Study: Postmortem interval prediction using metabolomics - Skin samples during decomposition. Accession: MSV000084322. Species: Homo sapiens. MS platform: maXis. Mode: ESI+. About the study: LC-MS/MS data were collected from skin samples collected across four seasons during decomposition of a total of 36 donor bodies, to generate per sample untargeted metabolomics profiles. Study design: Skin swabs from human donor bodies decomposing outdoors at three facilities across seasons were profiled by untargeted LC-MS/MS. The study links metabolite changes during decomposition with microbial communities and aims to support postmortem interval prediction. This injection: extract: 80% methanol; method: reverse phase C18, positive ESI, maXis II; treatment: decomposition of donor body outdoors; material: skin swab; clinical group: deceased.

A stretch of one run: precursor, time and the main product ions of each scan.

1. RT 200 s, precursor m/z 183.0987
mz,intensity
183.0992,100
167.1488,6
167.1043,7
165.1272,5
165.0884,6
159.9723,10
155.0763,8
109.0291,6
99.0756,6
95.0859,7

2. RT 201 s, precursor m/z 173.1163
mz,intensity
155.1013,46
137.1005,42
131.9984,51
111.0810,82
109.0978,100
101.0282,42
99.0430,37
98.1014,59

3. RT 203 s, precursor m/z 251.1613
mz,intensity
249.1487,100
234.1411,67
217.1290,63
217.0617,69
216.1385,68
208.0796,71
175.1121,67
172.9801,69
164.0758,82
107.0438,68

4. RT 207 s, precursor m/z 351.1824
mz,intensity
349.1552,100
307.1698,38
299.1290,37
293.1314,26
293.0776,26
287.2213,32
236.0627,32
235.0851,84
134.1067,28
106.0397,34

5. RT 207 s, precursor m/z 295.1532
mz,intensity
293.1740,75
293.1289,79
283.0970,62
279.1498,58
277.1719,72
277.1008,83
238.0668,75
167.1407,100
165.1330,61
165.0837,86

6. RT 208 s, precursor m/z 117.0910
mz,intensity
117.0905,100
89.0610,23

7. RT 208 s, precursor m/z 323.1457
mz,intensity
323.1457,100
321.1651,3
321.1248,3
307.1893,3
307.1670,3
223.1244,3
222.2433,4
173.9096,3
173.1364,3
104.8802,3

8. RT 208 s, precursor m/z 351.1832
mz,intensity
349.2007,100
349.1490,54
316.1990,18
291.1188,18
287.0807,15
268.1622,17
256.1186,16
251.1178,15
221.1316,14
179.0835,15

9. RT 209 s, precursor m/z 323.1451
mz,intensity
321.1663,100
307.1405,26
305.1675,28
228.0025,22
199.1039,25
193.1648,26
188.0520,27
179.0768,28
177.0827,32
155.1039,26

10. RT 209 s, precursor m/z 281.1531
mz,intensity
279.1655,83
265.2540,64
265.1341,95
247.2290,75
207.0477,49
187.1096,100
177.0975,50
165.0993,47
161.1295,58
97.1028,47

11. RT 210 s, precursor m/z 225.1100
mz,intensity
225.1090,100
209.1544,14
209.1186,6
207.1344,7
185.0555,6
179.1018,6
133.0985,6
127.0733,9
99.0112,6
81.0612,7

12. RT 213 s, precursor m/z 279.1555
mz,intensity
279.1526,100
245.1614,8
243.1649,9
219.0996,12
215.0238,11
207.0310,8
203.1417,8
181.1171,12
143.0757,8
123.0874,10

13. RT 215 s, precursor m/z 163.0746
mz,intensity
163.0731,100
105.0329,34
105.0036,6

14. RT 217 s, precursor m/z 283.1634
mz,intensity
267.1696,100
265.2475,71
223.1322,60
189.1343,88
183.0868,63
177.1636,63
125.1007,71
111.0786,62
107.0483,69
97.0630,61

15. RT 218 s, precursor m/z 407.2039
mz,intensity
407.2043,100
405.2356,8
405.1842,34
389.1906,10
349.1306,7
252.1366,8
251.1127,14
235.0944,13
231.0462,7
183.0796,7

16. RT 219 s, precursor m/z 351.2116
mz,intensity
351.2100,100
349.1998,39
349.1287,19
335.2160,10
317.2193,6
293.1447,7
211.1283,7
183.1060,6
146.1079,6
101.0557,6

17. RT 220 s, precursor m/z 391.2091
mz,intensity
391.2055,100
389.2508,38
389.1914,10
374.1762,5
345.1359,5
245.1357,7
240.9460,5
235.0928,5
230.0662,5
125.0576,5

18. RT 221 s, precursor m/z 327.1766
mz,intensity
325.2316,77
325.1862,100
291.1896,82
277.0965,53
247.0604,60
203.1136,63
163.0627,72
139.0830,55
113.0574,68
95.0534,52

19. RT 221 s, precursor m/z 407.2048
mz,intensity
407.2049,100
405.1890,28
405.1380,10
339.2232,12
252.1344,8
251.1263,18
249.1323,7
249.1115,9
181.0874,8
107.0863,7

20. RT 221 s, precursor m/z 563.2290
mz,intensity
365.1162,5
338.1078,19
337.1039,100
335.1842,5
250.1119,4
249.1138,20
249.0780,6
233.0740,5

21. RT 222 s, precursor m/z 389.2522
mz,intensity
389.2528,100
387.1421,11
373.1903,11
370.1240,7
369.1368,18
337.1031,10
305.0843,8
276.0782,6
217.0816,11
167.0760,10

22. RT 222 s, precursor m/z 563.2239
mz,intensity
561.2723,12
365.1400,13
353.1716,10
338.1082,31
337.1055,100
335.1779,9
249.1447,10
249.1107,13
249.0820,11
217.0835,11

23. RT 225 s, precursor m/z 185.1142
mz,intensity
185.1110,100
181.1067,4
163.1063,73
163.0768,23
149.0961,22
149.0439,23
125.0568,15
119.0065,13
95.0735,22
85.0243,9

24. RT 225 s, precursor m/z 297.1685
mz,intensity
297.1719,66
295.1760,28
277.1841,29
220.1034,24
209.1134,100
191.1060,21
189.1103,22
175.0736,31
169.1015,31
105.0382,27

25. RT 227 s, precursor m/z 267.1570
mz,intensity
265.1243,87
249.1491,70
226.0523,93
223.1355,80
209.0566,71
202.1562,89
160.9908,93
125.0627,69
125.0234,100
111.1087,83

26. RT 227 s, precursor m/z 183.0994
mz,intensity
183.0956,100
176.0132,9
165.1284,11
165.0898,19
159.9677,17
156.1373,10
156.0781,11
141.0934,12
95.0795,12
93.0727,12

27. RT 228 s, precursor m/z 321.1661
mz,intensity
321.1647,100
319.1529,13
277.1051,7
269.1795,8
207.0700,5
203.0699,8
176.0926,6
123.0776,6
108.9612,5
107.0855,7

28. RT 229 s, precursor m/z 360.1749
mz,intensity
325.1631,10
309.1014,10
280.2147,9
267.0527,10
233.0396,8
183.0692,9
163.0752,100
155.1036,12
125.0957,9
105.0362,15

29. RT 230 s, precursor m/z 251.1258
mz,intensity
249.1058,82
245.1064,100
241.0859,72
215.0963,87
207.1449,74
205.1036,83
191.0877,67
176.1422,78
168.9902,78
105.0596,72

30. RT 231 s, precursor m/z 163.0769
mz,intensity
116.9719,20
107.0769,15
106.0362,19
105.0372,100

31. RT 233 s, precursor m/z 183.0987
mz,intensity
183.0981,100
177.9871,11
166.0959,8
165.1367,13
165.0924,21
161.9976,10
159.9727,15
125.1056,13
113.9655,8
95.0848,10

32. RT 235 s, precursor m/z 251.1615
mz,intensity
243.0560,83
233.0857,56
217.1136,100
209.1152,79
192.0713,64
171.1259,73
155.0816,75
153.0752,66
124.9069,55
109.0675,79

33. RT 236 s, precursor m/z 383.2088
mz,intensity
383.2086,74
381.2256,68
381.1915,100
381.1309,49
365.1913,31
363.2150,42
323.1573,27
259.1161,41
99.0323,20
95.0899,32

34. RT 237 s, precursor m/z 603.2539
mz,intensity
367.1484,4
366.1386,25
365.1314,100
262.1112,5
261.1092,23

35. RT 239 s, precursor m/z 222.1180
mz,intensity
211.0142,75
178.9696,98
159.0512,69
149.0082,86
147.0260,55
137.1008,91
130.9814,80
119.0704,73
107.0865,100
95.0866,84

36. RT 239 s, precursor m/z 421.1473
mz,intensity
421.1470,100
419.2396,18
419.2087,16
403.2296,5
387.2670,5
307.1880,5
261.1043,6
247.1588,5
229.1419,11
167.0710,6

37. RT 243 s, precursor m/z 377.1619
mz,intensity
375.1747,60
359.2614,25
313.0951,39
295.0762,31
258.1001,100
197.0079,26
191.0623,30
163.0799,18
149.0582,61
105.0311,36

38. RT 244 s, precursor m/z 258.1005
mz,intensity
258.1009,19
240.1297,55
239.1252,17
215.0219,34
209.0657,24
197.0112,100
164.0759,22
163.0729,17
105.0285,20
89.0558,17

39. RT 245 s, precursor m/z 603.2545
mz,intensity
367.2093,7
367.1482,4
366.1388,22
365.1971,5
365.1360,100
363.1786,5
262.1140,4
261.1082,33

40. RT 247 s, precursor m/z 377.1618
mz,intensity
375.1783,15
313.0813,21
295.0829,52
277.0735,17
258.0979,100
215.0185,42
197.0188,15
179.0014,30
163.0713,15
160.9913,22

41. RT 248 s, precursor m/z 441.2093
mz,intensity
441.2029,100
439.2323,8
439.1949,14
387.2025,7
281.1519,5
262.0900,4
261.1068,15
233.0663,5
167.1020,5
151.0881,4

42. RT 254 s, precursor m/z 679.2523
mz,intensity
367.1423,5
366.1377,19
365.1385,100
338.1082,12
337.1050,65
337.0493,5

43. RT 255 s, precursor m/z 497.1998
mz,intensity
497.2032,40
495.2629,10
438.1840,7
377.1579,7
337.1032,6
262.1160,11
261.1082,100
260.0950,15
259.0916,64
117.0736,8

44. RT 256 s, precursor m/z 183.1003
mz,intensity
183.0994,100
165.1272,7
165.0938,8
159.9680,18
155.1401,7
131.9747,7
121.1029,4
97.0985,11
97.0346,7

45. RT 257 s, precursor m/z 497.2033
mz,intensity
497.2010,40
495.2755,7
495.2358,16
399.2122,7
377.1650,9
337.1004,11
261.1077,100
260.0985,16
259.0928,86
211.0980,7

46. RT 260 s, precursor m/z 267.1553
mz,intensity
267.1546,100
251.1984,5
244.0708,6
207.1843,5
187.0717,6
179.1088,6
177.1197,6
124.0875,7
109.0515,6
109.0284,6

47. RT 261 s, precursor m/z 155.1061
mz,intensity
155.1098,90
137.1006,39
137.0812,23
116.0045,9
113.9657,10
110.1063,9
109.1000,100
109.0681,28
99.0377,10
95.0823,7

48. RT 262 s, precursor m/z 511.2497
mz,intensity
511.2520,100
509.2870,9
509.2535,19
277.2012,7
267.1010,8
246.1539,8
209.1423,9
179.0287,7
167.0664,7
149.0556,13

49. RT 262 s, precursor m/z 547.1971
mz,intensity
545.2626,6
338.1056,16
337.1009,100
309.2017,4
307.1436,4
261.1082,5
233.0783,21

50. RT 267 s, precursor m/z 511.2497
mz,intensity
511.2484,100
509.3154,14
509.2698,28
509.2344,15
508.1816,9
351.2180,21
337.1046,14
294.2120,11
267.1100,12
233.0740,12

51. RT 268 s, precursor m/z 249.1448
mz,intensity
249.1412,100
231.1209,6
231.0467,7
202.9520,5
194.0757,6
191.1044,14
187.0814,6
165.1210,6
155.1098,7
124.0748,6

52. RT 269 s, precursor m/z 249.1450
mz,intensity
243.0898,70
233.1205,98
231.0918,68
221.0635,73
215.0108,68
180.1073,100
160.9898,76
154.0252,81
113.0290,84
95.0843,92

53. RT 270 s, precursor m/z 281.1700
mz,intensity
281.1718,100
265.1554,5
263.1248,5
231.1364,4
219.1020,4
207.1425,5
206.1140,4
143.1102,5
135.1149,7
101.0583,4

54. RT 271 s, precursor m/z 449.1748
mz,intensity
449.1756,100
447.2342,21
429.2497,14
333.0854,7
259.1436,10
245.1351,16
241.1454,11
227.1284,24
189.1128,8
189.0912,11

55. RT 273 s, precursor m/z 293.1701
mz,intensity
291.1711,49
278.1589,56
277.2060,97
275.1525,100
259.1618,55
235.1233,65
214.1429,53
151.0740,48
105.0312,66
95.0536,67

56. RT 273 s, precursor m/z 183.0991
mz,intensity
183.0993,100
161.0913,8
159.9673,16
140.9552,14
137.1319,11
127.1134,16
95.0832,24

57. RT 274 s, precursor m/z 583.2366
mz,intensity
583.2339,100
581.3530,17
581.3331,16
580.3608,20
523.2162,44
338.0832,14
337.0823,12
267.1548,46
267.1292,22
261.0998,12

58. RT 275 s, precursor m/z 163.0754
mz,intensity
163.0789,100
106.0180,21
105.0344,88
103.0567,19

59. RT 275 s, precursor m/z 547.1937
mz,intensity
545.3452,7
339.1045,6
338.1013,27
337.1029,100
337.0271,6
335.1843,6
309.1734,6
261.1121,9
233.0764,18
195.1022,6

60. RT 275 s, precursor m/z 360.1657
mz,intensity
343.1256,10
341.1646,16
233.0747,12
193.0450,93
193.0003,12
163.0778,100
163.0510,15
150.0570,12
149.0589,46
105.0339,14

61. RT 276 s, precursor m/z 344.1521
mz,intensity
257.1908,4
241.2281,6
240.2301,40
164.0794,25
164.0436,5
163.0740,100
105.0344,15

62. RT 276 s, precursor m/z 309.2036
mz,intensity
307.1870,81
307.1478,86
293.2129,58
291.1985,100
275.1964,99
262.1774,59
237.0863,55
227.0222,58
165.1266,91
159.1091,60

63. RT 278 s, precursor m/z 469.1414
mz,intensity
469.1389,100
467.3013,18
467.2671,32
449.2509,17
261.1101,72
260.0646,15
233.0769,41
196.1186,15
99.0407,25
95.0823,15

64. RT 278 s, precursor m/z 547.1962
mz,intensity
545.2990,8
545.2540,6
338.1074,26
337.1030,100
337.0470,7
309.1780,4
261.1044,7
234.0828,4
233.0767,13

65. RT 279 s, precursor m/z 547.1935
mz,intensity
545.3410,6
545.3038,13
365.1324,4
339.1762,4
338.1005,26
337.1012,100
335.1799,6
335.1039,4
261.0963,7
233.0774,18

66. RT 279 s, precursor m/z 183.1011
mz,intensity
183.0971,100
166.0551,13
165.1593,9
165.0939,41
159.9734,11
138.0980,16
137.1015,22
117.9574,11

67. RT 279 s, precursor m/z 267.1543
mz,intensity
267.1540,100
253.1887,8
233.1890,8
231.1243,8
203.1834,7
169.0860,10
167.1041,8
155.1144,7
139.0930,9
111.0822,9

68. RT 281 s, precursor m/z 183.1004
mz,intensity
183.0976,100
179.9831,8
165.0970,13
165.0651,13
147.1142,9
111.0765,16
97.9738,13

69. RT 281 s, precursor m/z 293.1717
mz,intensity
293.1679,100
291.1608,25
277.2108,68
246.1435,21
235.1332,22
227.1720,21
209.1045,41
185.1278,26
161.1229,24
125.0929,26

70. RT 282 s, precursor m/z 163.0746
mz,intensity
127.0949,79
121.8986,43
105.0357,100

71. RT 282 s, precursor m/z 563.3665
mz,intensity
563.3702,100
561.3407,20
543.2764,6
401.2205,5
353.0999,13
337.1053,15
323.1694,5
261.1065,6
233.0829,8
227.1280,7

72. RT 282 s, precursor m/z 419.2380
mz,intensity
419.2365,100
417.2268,19
401.2547,6
399.2376,16
280.1671,6
261.1143,15
241.0713,6
227.1263,9
209.1089,6
125.0965,8

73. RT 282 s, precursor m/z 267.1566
mz,intensity
267.1558,100
263.0865,7
251.1908,13
250.1575,7
223.0228,5
221.1936,6
219.1367,6
209.1034,7
161.1001,8
155.1069,6

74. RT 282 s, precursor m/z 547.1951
mz,intensity
545.3107,4
338.1049,17
337.1026,100
337.0202,9
335.1792,7
233.0748,21

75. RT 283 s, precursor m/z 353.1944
mz,intensity
351.2117,88
351.1826,100
351.1453,48
333.1984,24
317.2028,24
281.1513,26
210.0911,24
193.1026,25
111.0802,29
95.0495,26

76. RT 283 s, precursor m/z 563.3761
mz,intensity
563.3753,100
561.3282,6
561.3148,6
415.2430,4
373.1708,4
353.1941,4
337.0891,4
323.1848,4
261.0954,3
227.1245,5

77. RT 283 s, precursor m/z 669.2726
mz,intensity
669.2708,100
609.2486,19
550.2451,8
549.2233,10
489.2031,12
353.1856,11
353.1066,11
338.1028,7
337.1057,27
169.1006,10

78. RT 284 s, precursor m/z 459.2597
mz,intensity
457.2719,79
441.2603,58
441.2408,65
271.1597,44
253.1454,100
245.1358,64
233.0834,55
227.1270,70
211.1374,60
203.1206,37

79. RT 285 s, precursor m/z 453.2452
mz,intensity
453.2472,100
451.2656,14
451.2303,9
437.2731,4
293.1701,4
293.1348,5
233.0646,3
209.0990,3
187.1025,3
178.0848,3

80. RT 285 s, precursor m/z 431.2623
mz,intensity
414.2607,21
413.2538,78
413.1818,14
245.1405,66
243.1547,31
243.1308,20
227.1255,100
227.0897,35
189.1093,18
123.1124,18

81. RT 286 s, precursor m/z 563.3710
mz,intensity
563.3679,100
561.3387,39
561.2639,22
338.0987,6
337.0993,24
323.1307,7
295.1810,7
262.1086,6
261.1254,6
251.1380,9

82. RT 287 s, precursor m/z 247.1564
mz,intensity
247.1592,34
230.1499,17
213.1117,19
211.1999,20
211.1247,18
163.1045,11
145.0850,100
145.0580,17
124.0893,41
89.0253,35

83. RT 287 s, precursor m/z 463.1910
mz,intensity
463.1913,100
461.2444,13
461.1743,6
443.2266,4
347.1023,12
335.0475,4
329.1805,4
276.1309,4
261.1079,4
227.1154,4

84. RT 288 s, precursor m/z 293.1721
mz,intensity
293.1704,100
291.1570,25
277.2168,49
277.1854,23
275.2045,34
235.1620,23
137.0381,25
125.0870,25
111.0787,41
105.0397,23

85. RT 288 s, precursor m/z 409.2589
mz,intensity
407.2176,100
407.1606,55
390.1859,34
339.1377,33
290.1211,33
251.1252,42
209.1485,39
209.0211,36
197.0869,34
95.0852,54

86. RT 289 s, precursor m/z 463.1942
mz,intensity
463.1951,100
461.2970,7
461.2639,9
443.2707,10
269.1408,8
255.1636,10
243.0844,13
241.1423,7
233.0827,11
227.1251,6

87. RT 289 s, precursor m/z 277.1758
mz,intensity
275.1660,55
260.1853,61
259.2058,100
243.2090,54
233.0886,59
230.1244,60
219.2093,65
177.1322,63
172.0868,68
155.0277,56

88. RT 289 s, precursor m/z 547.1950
mz,intensity
545.2733,6
529.3245,6
338.1093,20
338.0571,8
337.1017,100
307.1471,6
269.1331,9
265.1393,7
235.1308,5
233.0792,12

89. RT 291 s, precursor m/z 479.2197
mz,intensity
479.2262,11
477.2935,7
477.2154,9
347.1686,5
270.1366,5
269.1287,28
247.0623,5
234.0827,15
233.0761,100
233.0294,12

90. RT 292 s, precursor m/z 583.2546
mz,intensity
581.3806,6
581.3201,10
581.2318,7
338.1078,15
338.0664,6
337.1044,100
335.2144,5
269.1297,6
267.1531,12
261.1116,11

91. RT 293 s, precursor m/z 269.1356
mz,intensity
269.1361,100
267.1577,11
253.1750,7
251.1844,6
207.1693,4
193.1000,4
183.1007,4
176.1511,4
165.1235,4
127.1140,5

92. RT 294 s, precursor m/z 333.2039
mz,intensity
333.2000,52
297.2404,10
279.2354,16
199.0348,7
171.1068,7
157.0887,9
150.0651,15
149.0610,100
147.1087,7
95.0722,8

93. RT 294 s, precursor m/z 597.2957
mz,intensity
597.2995,100
595.3434,46
595.2843,14
409.1754,12
396.2217,11
359.1539,11
337.0977,31
291.1539,15
265.1526,11
261.1168,12

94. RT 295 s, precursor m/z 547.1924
mz,intensity
545.3270,7
338.1046,18
337.2300,5
337.1044,100
335.0811,5
233.0784,22

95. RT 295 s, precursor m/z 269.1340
mz,intensity
269.1321,100
267.1561,33
252.2059,10
251.1639,21
217.0208,11
213.0299,9
205.1461,9
177.1317,10
164.0821,8
153.0831,10

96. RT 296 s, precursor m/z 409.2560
mz,intensity
409.2544,100
407.2678,9
407.2060,9
335.2179,6
293.1880,8
255.1253,5
237.1691,5
219.1728,4
211.1525,4
109.0633,7

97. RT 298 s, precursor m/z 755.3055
mz,intensity
755.3080,100
696.2646,11
695.2994,23
635.2687,14
575.2313,14
517.2040,8
439.1899,9
395.1867,10
281.1573,8
253.1627,18

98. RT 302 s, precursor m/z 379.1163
mz,intensity
379.1151,100
377.2483,5
337.0844,5
319.1947,5
290.1690,6
237.1647,5
229.0931,5
207.1012,5
177.0971,5
105.0601,5

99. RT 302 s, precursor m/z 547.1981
mz,intensity
545.2990,11
529.3347,10
387.2407,6
369.2246,7
359.2384,7
338.1079,29
337.1029,100
335.1718,5
245.1376,9
233.0857,20

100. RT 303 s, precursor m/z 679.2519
mz,intensity
366.1373,22
365.1342,100
338.1104,13
337.1046,65

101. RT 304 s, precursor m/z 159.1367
mz,intensity
159.1344,100
141.0883,9
123.1191,10
117.0920,10
103.0795,24
101.0637,10
97.9913,11
97.0687,8
89.0602,16
87.0482,13

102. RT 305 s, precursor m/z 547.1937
mz,intensity
545.3320,9
545.2679,5
338.1078,22
337.1039,100
261.1111,5
233.0763,10

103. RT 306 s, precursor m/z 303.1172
mz,intensity
303.1167,100
301.1519,12
284.1925,16
284.0251,16
239.1842,13
192.0438,15
167.1354,14
157.1238,17
149.1270,14
111.1203,14

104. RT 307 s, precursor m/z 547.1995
mz,intensity
545.3845,6
545.3419,10
545.3077,7
517.1960,4
338.1081,19
337.1046,100
261.1098,8
233.0800,20
181.0870,5

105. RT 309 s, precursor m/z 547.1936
mz,intensity
545.3432,4
338.1083,16
337.1032,100
335.2242,5
261.1069,4
233.0755,14
233.0476,4

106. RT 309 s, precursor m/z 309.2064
mz,intensity
307.2010,92
307.1740,25
293.2199,32
291.1873,100
275.2041,45
263.1974,25
183.1006,55
181.0879,43
149.0972,28
105.0610,32

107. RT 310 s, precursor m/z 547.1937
mz,intensity
545.3428,11
545.3004,4
385.2156,4
338.1053,21
337.1011,100
335.2133,5
261.1046,8
233.0744,18

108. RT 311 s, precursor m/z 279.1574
mz,intensity
279.1576,100
277.2255,11
277.1763,9
227.0527,10
161.1304,10
159.1051,9
153.0235,9
137.0922,10
129.1070,10
109.0965,10

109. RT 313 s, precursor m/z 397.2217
mz,intensity
397.2195,100
395.2395,13
395.1614,20
395.0913,10
378.2417,9
351.2348,9
243.1223,8
201.0907,9
183.1389,9
181.1178,9

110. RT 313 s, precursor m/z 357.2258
mz,intensity
355.2837,64
355.2460,36
355.1788,28
324.2103,26
287.1098,25
235.1213,26
189.1124,47
179.0696,100
164.0791,53
163.0739,84

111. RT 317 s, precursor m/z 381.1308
mz,intensity
381.1263,100
379.2424,15
379.2082,7
356.8072,5
301.1886,5
260.1013,5
161.1363,6
159.0784,5
141.0917,6
131.0326,5

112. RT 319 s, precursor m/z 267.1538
mz,intensity
267.1569,100
265.1877,10
265.1656,12
265.1455,11
249.1905,9
249.1588,9
249.1303,7
245.0455,17
209.1095,9
167.1087,10

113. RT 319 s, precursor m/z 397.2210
mz,intensity
397.2166,100
395.1711,34
395.1271,40
379.2421,47
379.2096,33
249.1449,28
217.1402,28
179.1132,25
111.1047,25
109.1009,26

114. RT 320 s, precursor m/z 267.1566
mz,intensity
267.1549,100
265.2531,8
247.1756,8
233.1887,8
231.1374,8
209.1235,8
161.0965,8
154.9751,9
151.1159,10
123.0841,10

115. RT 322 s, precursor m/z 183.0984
mz,intensity
183.0999,100
177.9496,18
165.0933,17
159.9699,22

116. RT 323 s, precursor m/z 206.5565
mz,intensity
189.1129,36
178.9875,79
163.0770,74
125.0589,94
105.0382,100

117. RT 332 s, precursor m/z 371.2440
mz,intensity
371.2402,100
369.2082,6
253.0877,4
227.1119,6
189.1102,19
171.1016,9
127.1006,5
125.0950,5
125.0616,4
97.1023,5

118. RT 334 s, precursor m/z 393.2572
mz,intensity
393.2618,100
391.3287,8
391.2410,27
391.2098,31
245.1512,11
233.0765,8
209.1183,8
203.1106,8
195.1308,12
163.0770,15
